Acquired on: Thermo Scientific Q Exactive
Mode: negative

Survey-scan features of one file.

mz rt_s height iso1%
123.049 147 3.1e4 -
146.867 148 1.1e5 -
144.870 148 1.1e5 -
200.932 148 6.5e4 -
110.899 148 5.4e4 -
242.961 149 7.4e4 -
108.030 149 6.6e4 -
96.922 150 2.2e5 -
139.985 151 6.7e4 -
129.039 151 4.5e4 -
170.911 151 3.6e4 -
152.937 151 3.1e4 -
152.002 152 1.1e5 -
167.989 152 4.8e4 -
207.995 152 4.3e4 -
162.023 152 3.4e4 -
160.936 152 1.6e5 -
88.004 152 1.6e5 -
208.991 152 5.6e4 -
176.981 152 5.4e4 -
194.956 152 5.3e4 -
132.954 152 4.8e4 -
180.860 152 4.4e4 -
199.964 152 3.5e4 -
178.859 152 3.2e4 -
130.889 153 2.3e5 12
99.009 153 1.6e5 -
192.959 153 1.6e5 -
190.037 153 1.4e5 -
173.968 153 1.3e5 -
197.958 153 1.2e5 -
130.957 153 1.1e5 -
200.961 153 7.6e4 -
199.954 153 5.2e4 -
126.987 153 4.8e4 -
159.939 153 4.7e4 -
131.014 153 4.2e4 -
130.017 153 3.5e4 -
234.931 153 3.2e4 -
177.860 153 3.0e4 -
216.981 154 3.1e5 -
128.892 154 2.1e5 -
150.056 154 2.1e5 -
252.942 154 1.9e5 -
141.070 154 1.6e5 -
257.819 154 9.5e4 -
255.822 154 9.4e4 -
149.024 154 8.0e4 -
254.939 154 7.4e4 -
326.111 154 6.4e4 -
243.062 154 6.2e4 -
251.945 154 5.4e4 -
218.965 154 5.2e4 -
319.140 154 4.9e4 -
132.946 154 4.9e4 -
259.816 154 4.1e4 -
218.031 154 3.8e4 -
276.932 154 3.0e4 -
279.039 154 2.5e5 -
166.835 154 2.0e5 -
322.077 154 1.9e5 -
140.963 154 1.9e5 -
94.965 154 1.8e5 -
166.836 154 1.5e5 -
164.838 154 1.5e5 -
112.999 154 9.5e4 -
281.036 154 7.6e4 -
276.978 154 5.0e4 -
258.921 154 4.2e4 -
288.018 154 3.0e4 -
225.026 155 3.4e5 -
223.029 155 3.3e5 -
130.996 155 2.3e5 -
159.905 155 1.9e5 18
307.112 155 1.9e5 -
189.034 155 1.1e5 -
122.976 155 1.1e5 -
79.957 155 9.5e4 -
330.919 155 9.3e4 27
168.832 155 8.6e4 -
77.015 155 5.7e4 -
321.081 155 5.4e4 -
319.056 155 5.0e4 -
248.973 155 4.1e4 -
195.087 155 3.7e4 -
356.915 155 3.1e4 -
150.887 155 1.1e5 -
243.103 155 1.1e5 -
119.976 155 1.0e5 -
204.043 155 8.9e4 -
186.925 155 8.6e4 -
152.884 155 8.2e4 -
97.965 155 6.9e4 -
250.048 155 6.5e4 -
261.055 155 6.4e4 -
165.981 155 6.0e4 -
228.026 155 5.8e4 -
138.056 155 5.6e4 -
178.018 155 3.9e4 -
317.059 155 3.7e4 -
206.040 155 3.7e4 -
282.985 155 3.4e4 -
303.145 155 3.4e4 -
155.046 155 3.3e4 -
132.900 156 2.9e5 -
126.905 156 2.7e5 -
99.009 156 2.4e5 -
137.892 156 2.1e5 -
166.051 156 1.8e5 -
124.988 156 1.6e5 -
171.832 156 1.5e5 -
112.988 156 1.4e5 -
213.052 156 1.2e5 -
111.009 156 1.2e5 -
280.076 156 1.1e5 -
156.866 156 1.1e5 -
145.014 156 7.6e4 -
189.861 156 7.5e4 -
390.294 156 6.4e4 -
211.036 156 5.8e4 -
417.322 156 5.7e4 -
130.992 156 5.5e4 -
138.890 156 5.2e4 -
279.233 156 4.7e4 -
199.895 156 4.3e4 -
223.997 156 3.7e4 -
162.906 156 3.5e4 -
215.104 156 3.4e4 -
329.923 156 3.3e4 -
215.037 156 3.1e4 -
111.947 156 3.0e4 -
169.834 157 3.4e5 -
172.842 157 2.8e5 -
158.847 157 2.2e5 -
157.863 157 1.4e5 -
236.005 157 1.0e5 -
203.799 157 8.2e4 -
173.829 157 6.0e4 -
171.831 157 5.0e4 -
141.030 157 3.1e4 -
162.773 157 3.1e4 -
174.839 157 2.7e5 -
196.811 157 1.6e5 -
154.869 157 1.5e5 -
151.874 157 6.4e4 -
151.061 157 4.7e4 -
199.715 157 4.3e4 -
191.859 157 4.1e4 -
219.855 157 3.1e4 -
176.837 158 9.4e4 -
303.233 158 8.2e4 -
179.842 158 5.6e4 -
210.842 158 5.2e4 -
332.916 158 5.2e4 -
177.845 158 5.1e4 -
140.994 159 2.0e5 -
183.103 159 1.1e5 -
142.991 159 7.8e4 -
242.042 159 5.5e4 -
266.804 159 5.2e4 -
270.798 159 5.1e4 -
96.962 159 4.1e4 -
141.995 159 3.6e4 -
139.020 159 3.3e4 -
221.852 159 3.2e4 -
234.976 159 8.4e4 -
195.899 159 7.2e4 -
268.801 160 1.0e5 -
139.998 160 9.5e4 -
208.845 160 3.8e4 -
119.947 161 3.4e5 -
157.087 161 2.5e5 -
100.004 161 5.7e4 -
157.994 161 3.1e4 -
141.070 161 2.5e5 -
136.040 161 6.8e4 -
141.868 161 3.8e4 -
121.944 162 1.2e5 -
189.858 162 6.3e4 -
157.037 163 2.3e5 -
187.861 163 8.1e4 -
80.965 163 3.5e4 -
222.937 164 4.4e4 -
198.892 164 3.3e4 -
158.989 164 5.0e4 -
173.118 164 3.9e4 -
83.050 164 3.4e4 -
127.997 165 5.9e4 -
133.051 165 5.6e4 -
155.010 166 6.1e4 -
124.984 166 3.7e4 -
176.002 166 3.1e4 -
141.070 166 2.5e5 -
127.001 166 2.1e5 -
202.026 166 5.9e4 -
140.963 167 3.0e5 -
115.021 167 5.8e4 -
162.042 167 5.4e4 -
137.991 167 3.6e4 -
153.031 167 3.2e4 -
314.946 167 3.1e4 -
223.020 168 3.5e5 -
92.034 168 1.8e5 -
164.042 168 7.6e4 -
171.027 168 3.2e4 -
133.031 168 6.1e4 -
83.050 168 3.4e4 -
219.077 170 7.6e4 -
305.023 170 5.1e4 -
232.975 170 4.5e4 -
164.140 170 6.8e4 -
121.073 170 3.8e4 -
143.021 171 2.1e5 -
165.038 171 1.6e5 -
138.860 171 1.2e5 -
159.869 171 4.9e4 -
190.044 171 4.4e4 -
168.013 171 4.2e4 -
134.815 171 3.5e4 -
132.819 171 3.4e4 -
203.023 171 6.3e4 -
157.872 172 1.3e5 -
141.071 173 2.9e5 -
121.072 173 5.0e4 -
136.862 173 1.8e5 -
218.206 173 9.1e4 -
157.871 173 6.9e4 -
159.939 173 4.2e4 -
221.800 173 3.1e4 -
105.046 173 3.0e4 -
174.992 174 7.6e4 -
300.106 174 7.4e4 -
216.088 174 4.6e4 -
103.025 174 4.4e4 -
144.992 174 4.2e4 -
164.984 174 4.0e4 -
219.101 174 3.3e4 -
118.030 174 3.3e4 -
180.924 174 2.1e5 -
138.988 174 1.5e5 -
160.936 174 1.3e5 -
143.991 174 9.6e4 -
222.030 174 5.1e4 -
307.096 174 3.7e4 -
80.917 174 3.3e4 -
227.129 174 3.1e4 -
246.075 175 2.8e5 12
199.098 175 1.8e5 -
146.082 175 1.7e5 -
164.005 175 1.2e5 -
185.118 175 9.7e4 -
246.981 175 7.7e4 -
182.922 175 6.6e4 -
204.971 175 5.4e4 -
166.076 175 5.4e4 -
299.006 175 3.9e4 -
263.012 175 3.8e4 -
437.214 175 3.7e4 -
151.026 176 8.8e4 -
285.086 176 7.8e4 -
181.009 176 5.9e4 -
283.972 176 5.4e4 -
249.049 176 3.3e4 -
328.078 176 3.2e4 -
175.025 176 2.6e5 -
88.040 176 1.3e5 -
245.103 176 1.1e5 -
275.150 176 4.2e4 -
157.077 176 3.7e4 -
96.962 176 3.2e4 -
156.067 176 3.1e4 -
253.031 177 9.5e4 -
116.051 177 9.2e4 -
165.068 177 5.2e4 -
295.050 177 5.0e4 -
151.051 177 4.5e4 -
347.171 177 3.5e4 -
162.056 177 1.1e5 -
118.066 177 3.9e4 -
105.955 177 3.2e4 -
254.015 178 2.6e5 -
186.104 178 2.4e5 -
144.045 178 1.2e5 -
322.069 178 1.2e5 -
181.966 178 9.6e4 -
165.056 178 7.2e4 -
158.061 178 4.8e4 -
303.029 178 4.5e4 -
229.144 178 3.7e4 -
216.041 178 3.1e4 -
82.041 179 7.4e4 -
139.015 179 3.6e4 -
123.989 179 3.2e4 -
72.009 179 3.1e4 -
174.077 179 3.1e4 -
236.974 179 5.0e4 -
191.092 179 3.5e4 -
131.054 180 4.4e4 -
343.118 180 3.8e4 -
113.989 180 3.6e4 -
95.050 180 3.4e4 -
182.921 180 3.4e4 -
122.033 181 3.0e5 -
74.024 181 1.5e5 -
143.916 181 8.8e4 -
84.022 181 4.0e4 -
248.973 181 3.5e4 -
130.040 181 2.7e5 -
102.020 181 9.0e4 -
83.001 181 6.6e4 -
120.987 181 4.9e4 -
310.997 181 3.3e4 -
273.000 181 3.2e4 -
384.088 182 2.0e5 -
141.092 182 4.5e4 -
418.001 182 4.4e4 -
173.057 183 1.3e5 -
112.041 183 1.2e5 -
289.129 183 8.0e4 -
171.958 183 7.4e4 -
167.021 183 7.1e4 -
177.040 183 6.3e4 -
149.061 183 4.9e4 -
145.062 183 4.7e4 -
127.051 183 4.7e4 -
197.082 183 4.3e4 -
139.051 183 4.1e4 -
227.092 183 4.1e4 -
139.040 183 4.0e4 -
497.172 183 3.9e4 -
84.009 183 3.9e4 -
224.803 183 3.7e4 -
124.906 183 3.3e4 -
105.019 183 2.9e5 -
185.022 183 2.6e5 -
206.010 183 2.6e5 -
349.081 183 2.3e5 19
319.094 183 1.5e5 -
184.958 183 1.4e5 -
127.077 183 1.4e5 -
238.088 183 8.4e4 -
199.061 183 7.0e4 -
97.030 183 6.5e4 -
229.108 183 5.9e4 -
475.190 183 5.8e4 -
250.068 183 5.8e4 -
215.104 183 5.6e4 -
229.072 183 5.2e4 -
179.035 183 5.1e4 -
168.981 183 4.9e4 -
157.014 183 4.8e4 -
201.088 183 4.3e4 -
166.994 183 4.2e4 -
230.103 183 4.2e4 -
111.947 183 4.1e4 -
249.022 184 3.5e5 -
171.066 184 3.0e5 -
219.087 184 2.5e5 -
238.039 184 2.5e5 -
106.041 184 2.1e5 -
350.109 184 1.8e5 -
360.072 184 1.8e5 -
144.030 184 1.6e5 -
278.070 184 1.5e5 -
181.014 184 1.4e5 -
259.073 184 1.3e5 -
200.020 184 1.1e5 -
217.108 184 1.1e5 -
215.056 184 1.1e5 -
180.981 184 1.1e5 -
201.113 184 1.0e5 -
227.937 184 1.0e5 -
173.093 184 1.0e5 -
263.113 184 9.3e4 -
527.134 184 9.2e4 -
149.045 184 8.3e4 -
238.091 184 8.3e4 -
249.098 184 8.1e4 -
279.095 184 7.4e4 -
213.077 184 7.3e4 -
81.953 184 7.2e4 -
262.003 184 7.1e4 -
125.097 184 6.8e4 -
299.092 184 6.5e4 -
235.082 184 5.6e4 -
181.029 184 5.5e4 -
250.039 184 5.5e4 -
196.073 184 4.9e4 -
156.030 184 4.9e4 -
276.055 184 4.9e4 -
158.020 184 4.8e4 -
215.129 184 4.0e4 -
194.960 184 4.0e4 -
251.018 184 4.0e4 -
150.040 184 3.7e4 -
245.066 184 3.6e4 -
196.025 184 3.6e4 -
206.049 184 3.5e4 -
167.046 184 3.3e4 -
187.061 184 3.5e5 12
